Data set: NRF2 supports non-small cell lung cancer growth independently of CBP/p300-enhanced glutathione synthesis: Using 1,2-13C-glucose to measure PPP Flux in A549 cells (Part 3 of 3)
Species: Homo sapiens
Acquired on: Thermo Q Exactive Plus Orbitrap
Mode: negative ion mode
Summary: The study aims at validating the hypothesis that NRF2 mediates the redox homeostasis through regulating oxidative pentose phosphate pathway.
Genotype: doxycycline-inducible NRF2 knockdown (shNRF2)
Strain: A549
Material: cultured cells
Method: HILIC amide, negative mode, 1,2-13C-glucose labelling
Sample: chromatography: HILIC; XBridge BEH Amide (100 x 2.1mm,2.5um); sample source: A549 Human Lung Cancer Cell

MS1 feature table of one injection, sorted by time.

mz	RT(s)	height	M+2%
396.046	274	2.7e6	-
564.028	274	2.0e6	-
497.094	274	1.2e6	-
624.066	274	9.5e5	-
625.068	274	9.4e5	-
272.089	274	8.4e5	-
521.082	274	7.9e5	-
336.047	274	7.7e5	-
320.025	274	7.1e5	-
319.022	274	6.3e5	-
519.075	275	1.9e6	-
317.088	275	1.6e6	-
339.070	275	1.3e6	-
662.053	275	1.1e6	-
543.065	275	8.4e5	-
104.062	275	6.8e5	-
484.031	275	6.1e5	-
582.056	275	5.3e5	-
310.090	275	4.1e5	-
236.015	275	4.0e6	28
116.971	275	2.7e6	-
337.063	275	2.6e6	-
523.051	275	2.5e6	-
150.058	275	2.3e6	-
315.081	275	2.3e6	-
441.048	275	2.3e6	-
214.033	275	2.1e6	-
171.037	275	1.7e6	-
361.052	275	1.6e6	-
103.058	275	1.5e6	-
443.055	275	1.4e6	-
118.968	275	1.4e6	-
525.058	275	1.1e6	-
607.061	275	9.6e5	-
687.057	275	9.4e5	79
331.069	275	7.4e5	-
418.050	275	5.3e5	-
147.042	275	5.0e5	-
318.018	275	3.6e6	-
660.047	275	3.4e6	-
359.045	275	2.8e6	-
400.021	275	2.6e6	27
605.055	275	1.5e6	-
254.044	275	1.0e6	-
172.040	275	8.9e5	-
216.040	275	6.2e5	-
824.053	275	3.7e5	-
222.912	275	5.2e5	-
160.910	275	4.6e5	-
743.053	276	4.7e5	-
141.003	276	1.1e6	-
304.851	276	8.2e5	-
744.056	276	7.6e5	-
171.027	276	4.1e5	-
386.780	276	6.8e5	-
117.018	277	3.8e5	-
701.024	277	3.7e6	-
222.062	277	1.6e6	-
468.995	277	8.6e5	-
99.008	277	8.0e5	-
656.997	277	5.3e5	-
468.706	277	3.9e5	-
111.019	277	3.7e5	-
797.042	277	4.3e6	-
161.045	277	4.3e6	-
61.227	277	3.6e6	-
70.338	277	1.8e6	-
523.001	277	1.6e6	-
783.026	277	1.2e6	-
305.195	277	1.1e6	-
125.023	277	1.0e6	-
387.273	277	9.3e5	-
879.045	277	8.4e5	-
79.450	277	7.3e5	-
567.006	277	6.6e5	-
223.127	277	6.4e5	-
127.046	277	6.0e5	-
87.007	277	2.2e6	-
305.042	277	1.3e6	-
226.065	277	8.0e5	-
362.982	277	4.8e5	-
98.023	277	3.7e5	-
70.450	277	2.9e5	-
553.037	278	2.9e6	-
605.005	278	1.3e6	-
469.064	278	7.6e5	-
539.021	278	5.5e5	-
134.036	278	2.6e6	-
141.027	278	1.2e6	-
566.034	278	7.8e5	-
485.004	278	7.2e5	-
258.047	278	5.7e5	-
469.358	278	5.5e5	-
387.006	278	1.1e6	-
223.031	278	7.1e5	-
320.997	278	6.3e5	-
636.044	278	2.9e5	-
400.021	278	4.7e6	19
646.031	278	2.2e6	-
154.011	278	1.8e6	-
728.034	278	1.6e6	-
386.006	278	1.0e6	-
304.003	278	9.0e5	-
554.041	278	6.7e5	-
403.000	278	6.4e5	-
343.125	278	5.6e5	-
308.031	278	5.2e5	-
222.910	278	5.1e5	-
454.997	278	5.0e5	-
564.028	279	4.1e6	-
482.024	279	4.0e6	25
236.065	279	1.4e6	-
221.999	279	1.4e6	-
305.009	279	1.1e6	-
304.848	279	8.0e5	-
79.450	279	7.0e5	-
550.012	279	6.8e5	-
468.009	279	5.6e5	-
115.003	279	4.1e5	-
142.074	279	3.9e5	-
468.696	279	3.8e5	-
117.258	279	3.7e5	-
140.961	279	4.9e6	-
214.033	279	3.4e6	17
386.776	279	6.5e5	-
714.956	279	1.9e6	-
596.955	279	7.5e5	-
143.023	279	5.3e5	-
118.968	279	3.2e5	-
141.011	280	4.6e6	-
371.053	280	4.4e6	-
289.049	280	4.2e6	-
610.970	280	4.0e6	-
350.945	280	3.6e6	-
453.056	280	3.0e6	-
432.948	280	2.7e6	-
514.951	280	2.1e6	-
295.953	280	1.5e6	-
550.950	280	1.3e6	-
377.956	280	1.1e6	-
692.974	280	9.3e5	-
468.945	280	6.5e5	-
459.960	280	6.4e5	-
154.061	280	4.1e6	-
588.905	280	3.8e6	-
342.979	280	2.9e6	-
207.046	280	2.8e6	-
566.839	280	2.7e6	-
484.920	280	2.5e6	-
348.987	280	2.3e6	-
430.990	280	1.8e6	-
273.971	280	1.6e6	-
410.883	280	1.5e6	-
492.886	280	1.3e6	-
141.072	280	1.3e6	-
124.041	280	9.9e5	-
324.885	280	8.2e5	-
275.034	280	7.5e5	-
357.037	280	6.9e5	-
574.890	280	5.7e5	-
266.984	280	4.7e6	-
380.935	280	4.6e6	-
402.917	280	4.4e6	-
522.792	280	4.0e6	-
246.960	280	3.3e6	-
242.965	280	2.2e6	-
328.880	280	2.0e6	-
184.980	280	2.0e6	-
326.922	280	1.8e6	-
544.774	280	1.5e6	-
160.961	280	1.4e6	-
544.858	280	1.1e6	-
111.026	280	1.1e6	-
186.938	280	7.9e5	-
522.876	280	7.7e5	-
135.039	280	7.5e5	-
288.887	280	6.8e5	-
89.042	280	6.8e5	-
61.987	280	5.0e5	-
252.968	280	4.9e5	-
413.866	280	4.1e5	-
598.787	280	5.1e6	-
220.899	280	4.3e6	-
280.921	280	4.2e6	-
302.903	280	3.4e6	-
620.769	280	2.9e6	-
340.859	280	2.8e6	-
284.916	280	2.5e6	-
527.817	280	2.0e6	-
245.002	280	1.7e6	-
582.813	280	1.7e6	-
251.989	280	1.6e6	-
304.940	280	1.6e6	-
306.898	280	1.3e6	-
426.857	280	1.3e6	-
244.918	280	1.2e6	-
322.848	280	8.0e5	-
266.906	280	7.4e5	-
366.919	280	6.7e5	-
148.982	280	5.8e5	-
300.936	280	5.1e5	-
161.997	280	4.1e5	-
162.998	281	4.0e6	-
418.891	281	3.8e6	-
674.782	281	2.4e6	-
222.936	281	2.0e6	-
516.826	281	1.8e6	-
614.803	281	1.6e6	-
560.832	281	1.5e6	-
696.765	281	1.4e6	-
338.892	281	8.5e5	-
458.851	281	4.8e5	-
230.007	281	3.9e5	-
300.866	281	3.4e5	-
652.801	281	4.5e6	-
318.877	281	4.3e6	-
603.812	281	1.6e6	-
218.932	281	1.5e6	-
592.821	281	1.3e6	-
772.759	281	6.7e5	-
534.845	281	4.1e5	-
181.942	281	3.6e5	-
680.791	281	3.5e5	-
296.895	281	4.5e6	-
182.943	281	4.1e6	-
538.849	281	1.5e6	-
516.867	281	1.4e6	-
436.869	281	1.0e6	-
414.887	281	1.0e6	-
750.777	281	7.7e5	-
319.913	281	3.5e5	-
630.818	281	2.5e6	-
316.910	281	1.8e6	-
396.909	281	1.3e6	-
294.928	281	6.4e5	-
62.963	281	3.4e5	-
160.061	281	3.2e5	-
436.828	282	2.1e6	-
510.859	282	1.8e6	-
97.973	282	1.2e6	-
390.900	282	8.7e5	-
556.787	282	6.0e5	-
61.017	282	3.6e6	-
330.879	282	6.6e5	-
175.035	282	5.5e5	-
534.805	282	9.8e5	-
95.980	282	9.4e5	-
232.902	282	5.0e5	-
96.277	282	4.0e5	-
298.858	282	3.4e5	-
512.823	282	2.3e6	-
316.869	282	1.4e6	-
428.856	282	4.0e5	-
132.945	282	3.6e5	-
91.030	283	1.1e6	-
90.046	283	6.6e5	-
307.080	283	3.0e5	-
134.036	283	1.2e6	-
258.038	283	8.9e5	-
337.906	283	6.6e5	-
150.979	283	3.6e5	-
334.880	283	3.7e6	-
278.950	284	3.4e6	-
563.124	284	1.5e6	-
179.975	284	3.8e5	-
152.986	284	3.4e5	-
376.927	284	3.3e5	-
345.142	284	3.0e5	-
74.023	284	1.0e6	-
565.131	284	4.9e5	-
394.846	284	2.9e5	-
236.902	285	1.7e6	-
189.040	285	1.1e6	-
140.986	285	1.0e6	-
234.028	285	9.3e5	-
238.964	285	6.1e5	-
254.913	285	4.4e6	-
209.009	285	2.2e6	-
178.884	285	1.9e6	-
138.979	285	1.7e6	-
142.019	285	1.7e6	-
236.957	285	1.2e6	-
117.018	285	1.0e6	-
318.047	285	9.9e5	-
230.015	285	9.2e5	-
223.020	285	7.4e5	-
321.088	285	5.7e5	-
427.007	285	5.5e5	-
314.880	285	4.8e5	-
332.006	285	3.6e5	-
141.010	285	3.1e5	-
327.992	285	3.0e5	-
197.894	285	1.9e6	-
306.077	285	1.1e6	-
163.024	285	9.0e5	-
194.900	285	8.3e5	-
198.893	285	5.9e5	-
281.058	285	3.4e5	-
232.022	285	3.3e5	-
320.055	285	3.3e5	-
403.998	285	2.1e6	-
266.968	285	2.0e6	-
405.002	285	1.2e6	-
406.005	285	9.3e5	-
429.058	285	7.4e5	-
203.067	285	3.1e5	-
402.995	286	3.9e6	-
268.974	286	1.2e6	-
407.009	286	7.0e5	-
134.036	286	6.7e5	-
377.114	286	1.8e6	-
259.022	286	1.0e6	-
628.057	286	3.7e5	-
68.011	286	3.2e5	-
357.000	286	2.9e5	-
261.029	286	2.9e6	-
133.013	286	2.1e6	-
379.120	286	1.9e6	11
175.946	286	5.5e5	-
634.076	286	3.8e5	-
303.537	286	3.3e6	-
304.039	286	2.2e6	-
304.540	286	1.9e6	-
305.043	286	1.8e6	-
67.566	286	1.4e6	-
302.534	286	1.4e6	-
67.677	286	9.7e5	-
67.789	286	9.5e5	-
303.035	286	9.4e5	-
630.063	286	8.2e5	-
67.900	286	6.1e5	-
632.070	286	5.7e5	-
631.067	286	5.7e5	-
67.343	286	5.6e5	-
359.006	286	5.5e5	-
275.045	286	4.1e5	-
67.454	286	4.0e5	-
633.074	286	4.0e5	-
67.676	286	3.8e5	-
306.547	286	3.2e5	-
135.029	287	1.9e6	-
243.098	287	4.3e5	-
131.034	287	3.8e5	-
67.565	287	3.7e5	-
629.060	287	3.1e5	-
666.116	287	1.0e6	28
135.020	287	6.5e5	-
171.040	287	6.4e5	-
164.011	287	4.0e5	-
144.904	287	3.0e5	-
204.078	287	3.0e5	-
61.017	287	4.8e6	-
540.054	287	2.5e6	-
662.102	287	2.1e6	-
663.106	287	1.5e6	-
543.064	287	1.4e6	-
198.983	287	1.4e6	-
119.016	287	1.3e6	-
544.067	287	1.2e6	-
542.061	287	1.2e6	-
665.112	287	1.1e6	-
154.061	287	1.0e6	-
261.038	287	9.4e5	-
263.045	287	7.8e5	-
274.872	287	5.1e5	-
760.079	287	4.2e5	-
761.083	287	4.0e5	-
762.087	287	3.2e5	-
302.056	288	3.2e6	27
112.936	288	1.9e6	-
541.057	288	1.6e6	-
195.050	288	1.5e6	-
664.109	288	1.4e6	-
353.030	288	1.0e6	-
197.057	288	2.4e6	-
300.049	288	2.1e6	-
65.013	288	1.6e6	-
165.040	288	1.1e6	-
400.033	288	1.0e6	-
98.973	288	7.7e5	-
398.026	288	6.2e5	-
402.039	288	3.6e5	-
357.104	288	4.5e5	-
263.027	288	4.3e5	-
103.002	288	3.7e5	-
161.045	288	3.4e5	-
120.021	288	3.4e5	-
317.099	288	2.3e6	10
193.035	288	9.9e5	-
352.046	288	9.0e5	-
91.030	288	8.9e5	-
166.043	288	8.0e5	-
233.078	288	5.0e5	-
239.023	288	4.5e5	-
270.923	288	4.1e5	-
134.036	288	3.9e5	-
145.013	288	3.6e5	-
203.014	288	3.5e5	-
252.952	288	3.4e5	-
308.056	288	3.3e5	-
